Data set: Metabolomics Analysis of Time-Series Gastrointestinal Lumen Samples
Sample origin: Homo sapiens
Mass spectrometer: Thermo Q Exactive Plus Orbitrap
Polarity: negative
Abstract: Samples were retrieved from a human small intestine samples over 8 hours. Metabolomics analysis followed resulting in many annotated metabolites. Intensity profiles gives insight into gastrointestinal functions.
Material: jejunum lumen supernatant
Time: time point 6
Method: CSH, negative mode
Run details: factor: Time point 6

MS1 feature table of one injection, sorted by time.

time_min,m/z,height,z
2.97,291.006,9.4e4,-
2.97,137.026,3.4e5,-
2.97,215.081,9.1e4,-
2.97,172.953,6.5e4,-
2.98,409.243,1.5e5,-
2.98,213.023,1.3e5,-
2.98,199.169,1.0e5,-
2.99,215.003,3.9e5,-
3.00,212.099,1.8e5,-
3.00,474.852,1.2e5,-
3.00,364.888,1.1e5,-
3.00,201.024,1.0e5,-
3.01,445.220,2.9e5,-
3.01,159.974,1.8e5,-
3.01,447.217,1.5e5,-
3.01,305.022,1.2e5,-
3.01,344.929,9.7e4,-
3.02,220.019,2.0e5,-
3.02,215.081,9.6e4,-
3.02,242.175,1.9e5,-
3.02,295.263,1.7e5,-
3.03,393.283,2.7e5,-
3.03,439.282,2.4e5,-
3.04,314.927,3.2e5,-
3.04,135.034,2.6e5,-
3.04,344.134,2.3e5,-
3.04,418.911,1.7e5,-
3.04,358.945,2.6e5,-
3.04,298.129,2.3e5,-
3.04,336.963,1.6e5,-
3.04,276.942,9.2e4,-
3.05,127.000,5.8e5,-
3.05,491.358,4.9e5,-
3.05,358.150,4.8e5,-
3.05,316.103,1.2e5,-
3.05,299.005,1.2e5,-
3.05,256.082,7.2e4,-
3.06,293.175,5.4e5,1
3.06,449.310,5.2e5,1
3.06,695.562,4.9e5,1
3.06,254.960,3.3e5,-
3.06,198.058,3.1e5,-
3.06,202.986,2.8e5,-
3.06,396.929,2.4e5,-
3.06,236.970,1.2e5,-
3.06,181.008,8.5e4,-
3.06,242.984,8.2e4,-
3.06,378.275,5.1e5,-
3.06,440.947,1.2e5,-
3.07,417.321,2.2e5,-
3.08,439.282,2.7e5,-
3.08,137.026,2.5e5,-
3.08,336.908,1.5e5,-
3.08,482.331,7.0e4,-
3.09,215.081,1.1e5,-
3.09,268.900,1.1e5,-
3.10,210.930,5.4e5,-
3.10,211.226,2.2e5,-
3.10,171.138,1.5e5,-
3.10,212.045,1.4e5,-
3.10,142.977,1.2e5,-
3.11,212.052,1.9e5,-
3.11,209.933,1.1e5,-
3.11,211.066,1.1e5,-
3.11,364.888,1.0e5,-
3.11,286.911,6.1e5,-
3.11,409.243,1.5e5,-
3.11,213.088,1.3e5,-
3.11,369.299,1.2e5,-
3.11,226.090,1.2e5,-
3.11,344.929,9.7e4,-
3.12,461.248,3.4e5,-
3.12,288.908,3.3e5,-
3.12,923.502,1.4e5,-
3.13,758.502,3.7e5,1
3.13,445.220,3.4e5,1
3.13,173.956,3.2e5,-
3.13,233.923,2.5e5,-
3.13,292.890,2.5e5,-
3.13,213.021,1.4e5,-
3.13,135.034,2.1e5,-
3.13,292.945,1.3e5,-
3.14,262.020,2.2e5,-
3.14,297.996,1.4e5,-
3.14,382.914,1.2e5,-
3.15,381.227,6.3e5,1
3.15,310.901,2.4e5,-
3.15,175.952,1.2e5,-
3.15,213.136,1.3e5,-
3.15,470.267,1.3e5,-
3.15,215.009,1.1e5,-
3.16,215.003,3.2e5,-
3.16,116.971,1.6e5,-
3.16,213.019,1.3e5,-
3.16,276.942,1.2e5,-
3.16,496.889,1.0e5,-
3.16,427.233,3.3e5,-
3.16,708.519,3.3e5,-
3.16,156.942,2.2e5,-
3.16,358.945,1.6e5,-
3.16,482.331,1.5e5,-
3.16,373.313,1.2e5,-
3.16,383.173,1.0e5,-
3.16,291.006,6.4e4,-
3.17,393.294,3.3e5,-
3.17,370.867,1.2e5,-
3.18,344.134,2.1e5,-
3.18,486.310,1.8e5,-
3.18,450.314,1.7e5,-
3.18,477.278,1.7e5,-
3.18,507.374,1.5e5,-
3.18,240.944,6.4e4,-
3.18,142.039,6.4e4,-
3.19,256.235,2.9e5,-
3.19,500.326,4.8e5,-
3.19,325.183,3.3e5,-
3.19,311.167,2.7e5,-
3.19,114.329,2.4e5,-
3.19,298.129,2.3e5,-
3.19,483.326,2.2e5,-
3.19,529.272,1.7e5,-
3.19,119.023,6.4e4,-
3.20,419.318,3.8e5,-
3.20,143.106,2.6e5,-
3.20,316.103,1.7e5,-
3.21,468.313,5.6e5,-
3.21,358.150,4.9e5,-
3.21,341.221,4.3e5,-
3.21,671.519,4.2e5,-
3.21,421.298,4.0e5,-
3.21,284.177,3.0e5,-
3.21,304.208,2.6e5,-
3.21,220.019,2.3e5,-
3.21,687.575,1.7e5,-
3.22,491.358,6.2e5,1
3.22,148.112,2.5e5,-
3.22,197.047,1.6e5,-
3.22,434.337,1.1e5,-
3.22,383.242,4.4e5,-
3.22,439.282,3.6e5,-
3.22,137.026,2.9e5,-
3.22,332.269,2.7e5,-
3.24,417.321,5.8e5,1
3.24,135.034,2.4e5,-
3.24,212.052,2.3e5,-
3.24,395.274,1.8e5,-
3.25,137.026,2.1e5,-
3.26,211.066,1.0e5,-
3.27,760.517,2.4e5,-
3.28,394.261,1.7e5,-
3.28,155.945,2.2e5,-
3.28,374.893,1.3e5,-
3.28,150.054,1.2e5,-
3.28,279.232,1.0e5,-
3.28,290.903,9.9e4,-
3.30,210.930,5.5e5,-
3.30,234.920,3.3e5,-
3.30,300.911,1.2e5,-
3.31,218.005,1.2e5,-
3.31,121.028,1.1e5,-
3.31,312.897,1.1e5,-
3.31,373.312,9.0e4,-
3.31,469.209,8.8e4,-
3.31,710.533,1.5e5,-
3.31,409.243,1.5e5,-
3.31,734.533,1.2e5,-
3.31,172.961,6.5e4,-
3.31,344.929,6.3e4,-
3.32,445.220,4.1e5,-
3.32,447.217,1.9e5,-
3.32,336.963,1.4e5,-
3.33,171.138,1.7e5,-
3.33,240.944,1.1e5,-
3.34,760.517,3.8e5,1
3.35,469.264,3.6e5,1
3.35,116.024,1.1e5,-
3.35,373.009,1.0e5,-
3.35,445.352,1.0e5,-
3.36,213.019,1.5e5,-
3.36,268.900,1.5e5,-
3.36,137.026,2.1e5,-
3.36,316.103,9.7e4,-
3.37,213.089,1.7e5,-
3.37,287.910,1.3e5,-
3.37,292.945,1.5e5,-
3.38,212.099,1.8e5,-
3.38,336.909,1.4e5,-
3.38,215.081,1.3e5,-
3.39,710.535,3.5e5,1
3.39,135.034,2.3e5,-
3.39,262.926,1.0e5,-
3.39,212.021,5.3e5,-
3.39,175.952,1.3e5,-
3.40,482.331,1.4e5,-
3.40,236.970,1.2e5,-
3.40,289.907,1.0e5,-
3.41,156.942,2.5e5,-
3.41,736.491,2.0e5,1
3.41,212.048,1.9e5,-
3.42,214.065,1.2e5,-
3.42,141.012,8.3e4,-
3.43,246.980,1.0e5,-
3.43,209.933,1.4e5,-
3.44,358.994,1.0e5,-
3.44,383.352,1.8e5,-
3.44,426.932,1.2e5,-
3.44,446.222,1.2e5,-
3.45,434.860,9.5e4,-
3.46,215.081,1.2e5,-
3.47,135.034,2.5e5,-
3.47,358.945,1.8e5,-
3.47,199.169,1.1e5,-
3.48,420.321,8.7e4,-
3.48,216.076,6.2e4,-
3.49,297.279,4.5e5,-
3.49,742.507,2.8e5,1
3.49,465.325,1.4e5,-
3.49,230.048,1.1e5,-
3.49,116.024,1.0e5,-
3.49,143.020,1.0e5,-
3.49,508.347,9.7e4,-
3.49,491.358,5.5e5,1
3.49,449.311,4.2e5,-
3.49,116.971,2.2e5,-
3.49,507.373,1.4e5,-
3.50,159.974,1.7e5,-
3.50,403.305,1.6e5,-
3.51,212.926,3.0e5,-
3.51,211.226,2.4e5,-
3.51,762.532,1.6e5,-
3.51,434.337,1.0e5,-
3.51,215.081,7.2e4,-
3.54,310.901,2.4e5,-
3.54,414.886,1.5e5,-
3.54,418.912,1.4e5,-
3.55,694.465,3.9e5,1
3.55,288.908,3.5e5,-
3.55,394.261,1.7e5,-
3.55,156.996,1.2e5,-
3.56,431.336,6.3e5,1
3.56,139.005,4.0e5,-
3.56,137.026,2.1e5,-
3.56,417.321,2.1e5,-
3.56,407.292,2.0e5,-
3.56,213.136,1.6e5,-
3.58,212.100,1.6e5,-
3.58,212.052,2.9e5,-
3.58,762.533,1.6e5,-
3.60,382.914,1.2e5,-
3.60,269.248,1.0e5,-
3.60,712.490,1.2e5,-
3.60,441.279,1.2e5,-
3.60,290.904,1.0e5,-
3.61,292.945,1.5e5,-
3.62,508.347,9.0e4,-
3.63,447.217,1.3e5,-
3.63,322.893,1.0e5,-
3.63,213.015,8.8e4,-
3.64,507.372,1.1e5,-
3.64,118.968,1.0e5,-
3.64,215.081,7.7e4,-
3.64,211.226,2.4e5,-
3.64,142.977,8.2e4,-
3.65,213.089,1.9e5,-
3.65,135.034,2.7e5,-
3.65,655.420,1.4e5,-
3.66,139.005,3.3e5,-
3.66,339.325,3.1e5,1
3.66,573.415,1.6e5,-
3.66,445.352,1.2e5,-
3.66,114.935,1.0e5,-
3.67,712.550,1.5e5,-
3.67,212.013,4.3e5,-
3.67,482.331,1.5e5,-
3.67,279.232,6.3e4,-
3.68,619.420,3.4e5,1
3.68,492.360,1.7e5,-
3.69,404.896,1.1e5,-
3.69,212.099,1.8e5,-
3.71,496.888,1.0e5,-
3.71,137.026,2.1e5,-
3.71,171.138,1.6e5,-
3.71,322.947,9.9e4,-
3.72,744.523,2.4e5,1
3.72,142.039,1.1e5,-
3.73,212.013,5.6e5,-
3.73,483.326,1.4e5,-
3.73,459.326,1.1e5,-
3.73,156.979,9.7e4,-
3.74,445.352,1.4e5,-
3.74,215.081,1.3e5,-
3.74,396.347,1.0e5,-
3.75,393.283,1.4e5,-
3.76,215.003,3.7e5,-
3.76,211.225,2.1e5,-
3.76,220.019,1.5e5,-
3.77,286.911,6.3e5,-
3.77,434.337,9.1e4,-
3.78,393.297,3.5e5,1
3.78,465.327,1.2e5,-
3.78,485.259,1.1e5,-
3.78,232.964,1.1e5,-
3.78,409.277,9.8e4,-
3.78,215.081,8.5e4,-
3.79,407.282,2.1e5,-
3.79,358.945,1.4e5,-
3.79,218.005,1.2e5,-
3.79,369.252,1.1e5,-
3.79,366.992,1.0e5,-
3.79,212.104,1.3e5,-
3.79,815.497,1.0e5,-
3.80,213.135,1.7e5,-
3.80,268.900,1.4e5,-
3.80,440.947,9.4e4,-
3.80,233.923,2.3e5,-
3.80,297.996,1.8e5,-
3.80,213.089,1.7e5,-
3.81,118.968,6.3e4,-
3.81,215.081,1.1e5,-
3.82,794.507,4.2e5,1
3.82,135.034,2.2e5,-
3.82,212.048,1.8e5,-
3.82,336.909,1.2e5,-
3.82,791.530,1.0e5,-
3.83,337.310,4.4e5,-
3.83,213.019,1.5e5,-
3.83,215.067,7.4e4,-
3.84,157.085,1.0e5,-
3.84,129.090,9.8e4,-
3.84,621.436,6.1e5,1
3.84,212.929,1.9e5,-
3.84,492.360,1.2e5,-
3.85,607.420,1.2e5,-
3.86,714.506,4.9e5,1
3.88,199.169,1.3e5,-
3.88,212.038,6.2e4,-
3.89,619.420,1.4e5,-
3.89,242.984,9.8e4,-
3.89,364.888,1.3e5,-
3.90,212.047,1.7e5,-
3.90,778.513,1.6e5,1
3.91,633.435,4.6e5,1
3.91,213.132,1.4e5,-
3.91,264.016,9.6e4,-
3.92,227.201,1.1e5,-
3.92,373.009,1.1e5,-
3.92,215.081,9.4e4,-
3.92,142.019,3.6e5,1
3.92,240.944,1.2e5,-
3.92,156.996,9.9e4,-
3.96,215.080,1.1e5,-
3.96,143.106,2.5e5,-
3.97,396.929,1.8e5,-
3.98,913.582,4.6e5,1
3.98,135.034,2.4e5,-
3.98,300.911,6.3e4,-
3.99,325.310,3.9e5,1
3.99,213.089,1.7e5,-
4.00,211.224,1.1e5,-
4.00,137.026,1.8e5,-
4.00,146.023,1.1e5,-
4.00,978.591,9.9e4,-
4.00,142.977,9.9e4,-
4.00,279.232,6.3e4,-
4.03,304.207,1.2e5,-
4.03,276.942,1.1e5,-
4.03,246.980,6.5e4,-
4.04,334.106,1.1e5,-
4.04,215.081,9.4e4,-
4.04,442.397,1.4e5,-
4.04,138.018,6.6e4,-
4.05,378.275,2.5e5,-
4.05,394.261,2.0e5,-
4.05,226.090,1.5e5,-
4.05,618.436,1.4e5,-
4.06,449.311,6.2e5,1
4.06,344.134,1.8e5,-
4.06,116.927,1.5e5,-
4.06,299.005,1.2e5,-
4.06,152.855,6.4e4,-
4.06,264.015,6.2e4,-
4.06,638.426,6.3e5,1
4.06,575.430,4.9e5,1
4.06,386.342,2.0e5,-
4.06,483.326,1.9e5,-
4.06,325.183,1.7e5,-
4.06,220.019,1.6e5,-
4.06,445.352,1.6e5,-
4.06,507.375,1.6e5,-
4.06,152.852,1.6e5,-
4.06,649.430,1.5e5,-
4.06,414.886,1.4e5,-
4.06,230.048,1.2e5,-
4.06,158.863,8.6e4,-
4.06,651.445,6.3e4,-
4.07,135.034,2.4e5,-
4.07,393.283,2.1e5,-
4.07,508.348,1.4e5,-
4.07,434.337,1.1e5,-
4.07,474.852,6.5e4,-
